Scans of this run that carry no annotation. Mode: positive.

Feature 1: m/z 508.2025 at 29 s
moz = np.array([103.0534, 120.0808, 121.0842, 127.0411, 131.0494, 149.0594, 166.0863, 167.0899])
h = np.array([5, 100, 10, 2, 6, 6, 79, 9])

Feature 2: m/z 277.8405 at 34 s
moz = np.array([70.0672, 84.0815, 86.0975, 91.0553, 115.0832, 116.0699, 118.0658, 119.0498, 121.0639, 136.0759, 137.0798, 147.0434, 173.1311, 241.1271])
h = np.array([5, 3, 3, 20, 2, 25, 2, 25, 2, 100, 7, 2, 3, 4])

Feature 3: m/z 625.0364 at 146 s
moz = np.array([393.9702, 455.9875, 475.9937, 477.9898, 540.0054, 558.0160, 622.0290, 623.0316])
h = np.array([2, 2, 3, 4, 12, 4, 100, 18])

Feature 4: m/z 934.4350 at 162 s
moz = np.array([199.1087, 282.1448, 401.2060, 429.1981, 470.2212, 500.2340, 581.2617, 599.2772, 652.2952, 670.3021, 688.3158, 746.3586, 747.3668, 769.3730, 770.3745, 787.3868, 788.3832, 934.4393])
h = np.array([17, 22, 15, 28, 19, 42, 16, 27, 16, 39, 44, 64, 22, 26, 16, 52, 14, 100])

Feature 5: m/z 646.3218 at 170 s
moz = np.array([86.0979, 155.0846, 175.1189, 212.1052, 226.1154, 244.0914, 271.1768, 284.1242, 294.1507, 311.1794, 312.1674, 340.1596, 357.1800, 411.1968, 527.2926, 528.2918, 644.0060, 644.3741])
h = np.array([5, 5, 11, 6, 5, 16, 5, 5, 5, 8, 6, 6, 7, 9, 36, 8, 15, 100])

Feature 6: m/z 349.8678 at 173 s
moz = np.array([72.0825, 84.0817, 104.0531, 129.1018, 130.1047, 155.1191, 161.0759, 171.1108, 189.0708, 198.1242, 201.0869, 203.1254, 216.1348, 217.1361, 240.1363, 297.1936, 315.2031, 347.1934])
h = np.array([13, 14, 15, 100, 5, 11, 4, 4, 6, 10, 7, 5, 25, 4, 5, 4, 7, 9])

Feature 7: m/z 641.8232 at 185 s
moz = np.array([217.1184, 235.1184, 252.0826, 266.1248, 269.1055, 314.1703, 315.1737, 324.6541, 363.1789, 380.1732, 380.6750, 391.1736, 397.1658, 428.6938, 485.2439, 485.7398, 573.3167, 631.2761])
h = np.array([57, 14, 8, 8, 29, 100, 22, 7, 19, 25, 9, 9, 21, 7, 14, 8, 10, 9])

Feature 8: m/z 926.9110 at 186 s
moz = np.array([121.0272, 167.0334, 186.0758, 197.0451, 204.0856, 256.0817, 274.0923, 275.0956, 292.1024, 329.1826, 428.2501, 529.2986, 598.3188, 699.3683, 770.4030, 788.4172, 905.4940, 906.4951])
h = np.array([10, 11, 7, 13, 11, 10, 100, 13, 34, 17, 8, 8, 6, 9, 11, 11, 24, 14])

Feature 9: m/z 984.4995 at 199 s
moz = np.array([157.0981, 185.0924, 324.1562, 411.1887, 437.2397, 496.2774, 524.2711, 525.2751, 638.3138, 721.3474, 739.3619, 800.4149, 820.4157, 838.4292, 839.4332, 897.4733, 967.4778, 984.4994])
h = np.array([9, 10, 6, 12, 10, 5, 15, 6, 10, 4, 9, 7, 7, 24, 10, 4, 4, 100])

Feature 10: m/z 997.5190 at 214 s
moz = np.array([324.1554, 411.1921, 429.2379, 437.2387, 455.2131, 472.2424, 524.2743, 526.2869, 552.2708, 569.2925, 570.2952, 571.2979, 656.3258, 657.3309, 752.3741, 865.4662, 866.4692, 997.5184])
h = np.array([9, 6, 5, 13, 4, 6, 5, 6, 4, 100, 31, 6, 26, 8, 5, 12, 8, 44])

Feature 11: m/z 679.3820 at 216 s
moz = np.array([70.0656, 129.1036, 130.0501, 147.0764, 227.1007, 230.1377, 244.1293, 245.1338, 291.1331, 309.1467, 437.1978, 440.2491, 524.2328, 637.3583, 637.8602, 638.3732, 652.3607, 652.8684])
h = np.array([3, 4, 4, 19, 5, 5, 100, 14, 4, 3, 3, 4, 2, 8, 4, 2, 9, 10])

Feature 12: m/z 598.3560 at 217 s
moz = np.array([70.0661, 86.0968, 101.0714, 129.1030, 130.0494, 147.0762, 169.1331, 197.1298, 216.0990, 216.1342, 227.1028, 244.1293, 245.1330, 311.1711, 329.1845, 416.2127, 530.2902, 544.3125])
h = np.array([7, 5, 4, 10, 8, 33, 4, 3, 6, 5, 10, 100, 14, 5, 4, 5, 3, 3])

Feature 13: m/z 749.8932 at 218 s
moz = np.array([86.0957, 133.0607, 136.0750, 169.1326, 246.1445, 268.1654, 280.1190, 377.1502, 407.1591, 585.8107, 600.3108, 600.8080, 707.8734, 708.3714, 708.8752, 722.8784, 723.3803, 723.8820])
h = np.array([49, 77, 56, 64, 89, 71, 70, 45, 55, 39, 58, 45, 71, 59, 44, 72, 100, 47])

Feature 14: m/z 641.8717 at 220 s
moz = np.array([70.0664, 86.0973, 129.1028, 130.0503, 147.0766, 173.1280, 201.1235, 216.0987, 216.1338, 227.1030, 244.1294, 245.1324, 288.1566, 303.1302, 394.7057, 398.2022, 409.7127, 503.2454])
h = np.array([3, 3, 2, 5, 23, 15, 8, 5, 4, 7, 100, 12, 2, 3, 4, 3, 3, 3])

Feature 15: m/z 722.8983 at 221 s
moz = np.array([129.1023, 130.0493, 147.0758, 204.0828, 216.1328, 227.1054, 244.1295, 245.1335, 251.1401, 281.1506, 299.1631, 309.1445, 317.1727, 440.2503, 680.8680, 681.3846, 695.8764, 696.3785])
h = np.array([2, 3, 13, 3, 3, 4, 100, 16, 6, 4, 5, 4, 3, 5, 3, 4, 3, 4])

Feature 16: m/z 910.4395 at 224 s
moz = np.array([169.1330, 197.1279, 328.2241, 329.2305, 370.1388, 382.1410, 400.1536, 457.2654, 499.1810, 511.1830, 529.1933, 530.1966, 547.2054, 826.3950, 838.3983, 856.4075, 857.4144, 910.4409])
h = np.array([18, 27, 100, 24, 17, 14, 21, 24, 44, 22, 64, 17, 18, 25, 24, 63, 28, 24])

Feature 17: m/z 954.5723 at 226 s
moz = np.array([204.0857, 245.1151, 731.2998, 954.5710])
h = np.array([3, 3, 3, 100])

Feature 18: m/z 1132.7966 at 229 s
moz = np.array([126.0548, 138.0513, 157.1356, 167.0328, 168.0676, 186.0765, 197.0418, 204.0860, 215.0517, 256.0837, 274.0914, 275.0966, 292.1010, 366.1406, 495.1830, 657.2333, 746.3480, 888.0056])
h = np.array([10, 12, 8, 13, 9, 25, 10, 42, 10, 9, 100, 20, 52, 6, 8, 8, 8, 6])

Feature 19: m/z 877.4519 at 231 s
moz = np.array([173.1294, 201.1231, 215.1397, 247.1294, 284.1604, 302.1704, 397.2440, 415.2551, 431.2164, 463.2033, 498.2921, 516.3042, 613.3197, 631.3298, 632.3327, 712.3851, 730.3997, 877.4518])
h = np.array([26, 41, 38, 26, 60, 100, 55, 33, 27, 34, 31, 34, 27, 66, 24, 30, 58, 73])

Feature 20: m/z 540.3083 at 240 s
moz = np.array([70.0659, 86.0973, 141.1012, 155.1184, 183.1120, 183.1491, 200.1391, 201.1434, 211.1453, 215.1393, 216.1423, 308.1953, 312.1934, 391.2329, 409.2421, 426.2689, 427.2119, 537.3037])
h = np.array([16, 14, 13, 29, 13, 15, 80, 13, 15, 100, 15, 18, 10, 14, 15, 10, 10, 19])

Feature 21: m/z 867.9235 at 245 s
moz = np.array([129.1016, 136.0750, 187.1072, 233.1279, 243.1082, 261.1229, 315.2027, 321.1182, 351.1300, 369.1404, 424.1847, 468.1868, 495.2233, 498.1981, 611.2818, 623.3157, 840.4055, 840.9101])
h = np.array([100, 43, 87, 52, 49, 81, 40, 63, 73, 62, 61, 44, 45, 56, 48, 51, 51, 43])

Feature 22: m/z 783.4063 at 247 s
moz = np.array([129.1015, 132.0764, 136.0749, 187.1075, 217.1330, 226.0803, 233.1282, 243.1078, 244.1292, 245.1272, 261.1202, 263.1375, 373.1483, 390.1766, 391.1814, 424.1853, 495.2213, 623.3184])
h = np.array([19, 33, 16, 22, 17, 23, 24, 100, 41, 16, 41, 10, 15, 61, 12, 22, 15, 16])

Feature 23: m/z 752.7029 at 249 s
moz = np.array([120.0811, 129.1016, 147.0756, 195.1133, 226.1167, 244.1280, 245.1336, 278.1515, 296.1588, 341.1809, 342.1848, 363.1781, 395.2296, 516.7302, 517.2225, 526.2675, 621.7938, 673.3422])
h = np.array([22, 9, 19, 10, 8, 74, 8, 12, 12, 100, 24, 8, 16, 15, 9, 8, 16, 10])

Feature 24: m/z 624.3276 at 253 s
moz = np.array([120.0808, 129.1027, 227.1024, 264.1233, 297.1594, 345.1812, 393.9712, 455.9874, 475.9934, 477.9887, 540.0062, 558.0165, 622.0287])
h = np.array([4, 3, 4, 2, 2, 3, 3, 2, 3, 4, 11, 4, 100])

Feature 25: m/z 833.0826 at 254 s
moz = np.array([120.0808, 126.0537, 147.0780, 242.1475, 244.1294, 245.1260, 278.1454, 296.1677, 341.1834, 342.1822, 363.1808, 395.2279, 526.2744, 637.3029, 637.7895, 673.3318, 742.3776, 743.3628])
h = np.array([8, 4, 9, 4, 47, 7, 5, 5, 100, 19, 4, 10, 5, 3, 3, 3, 4, 3])

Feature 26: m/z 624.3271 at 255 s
moz = np.array([120.0807, 345.1810, 393.9705, 455.9877, 475.9933, 477.9893, 540.0061, 558.0160, 622.0288])
h = np.array([2, 2, 3, 2, 3, 4, 12, 4, 100])

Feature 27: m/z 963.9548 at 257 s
moz = np.array([130.0492, 147.0757, 217.1320, 226.1532, 233.0965, 234.1086, 244.1300, 245.1295, 328.1667, 346.1750, 464.1987, 708.3239, 709.3271, 833.4167, 833.9182, 955.4915, 955.9895, 963.9561])
h = np.array([28, 36, 52, 42, 38, 85, 100, 63, 26, 28, 23, 79, 27, 39, 37, 24, 24, 54])

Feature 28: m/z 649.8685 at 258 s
moz = np.array([101.0721, 136.0762, 137.0805, 183.1493, 211.1443, 231.1714, 235.1451, 263.1397, 264.1356, 314.6709, 339.2042, 435.2459, 483.2624, 502.2666, 513.2732, 531.2831, 549.2969, 567.3051])
h = np.array([17, 100, 11, 13, 10, 19, 21, 9, 11, 12, 33, 8, 13, 10, 11, 18, 8, 12])

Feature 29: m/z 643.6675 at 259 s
moz = np.array([120.0807, 147.0773, 217.1343, 244.1301, 245.1328, 251.1401, 279.1350, 281.1520, 299.1620, 309.1452, 317.1732, 327.1563, 333.0646, 334.0672, 335.0645, 378.2053, 408.2117, 426.2242])
h = np.array([4, 8, 4, 23, 5, 5, 6, 5, 7, 7, 4, 7, 100, 18, 5, 5, 5, 4])

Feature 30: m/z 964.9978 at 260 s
moz = np.array([244.1302, 245.1288, 261.1269, 279.1358, 281.1493, 299.1615, 309.1456, 327.1526, 345.1680, 378.2029, 408.2132, 426.2231, 444.2336, 571.2759, 652.3392, 733.8767, 955.4958, 956.0008])
h = np.array([100, 18, 20, 16, 13, 11, 20, 13, 13, 19, 33, 14, 14, 13, 11, 10, 14, 12])

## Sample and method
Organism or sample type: Bos taurus (cow) with fermenting bacteria
Instrument: maXis
This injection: brand: Sun Valley Dairy; material: yogurt; extract: ethanol-water (19:1); method: C18 reverse phase, positive ESI, maXis Impact
Study: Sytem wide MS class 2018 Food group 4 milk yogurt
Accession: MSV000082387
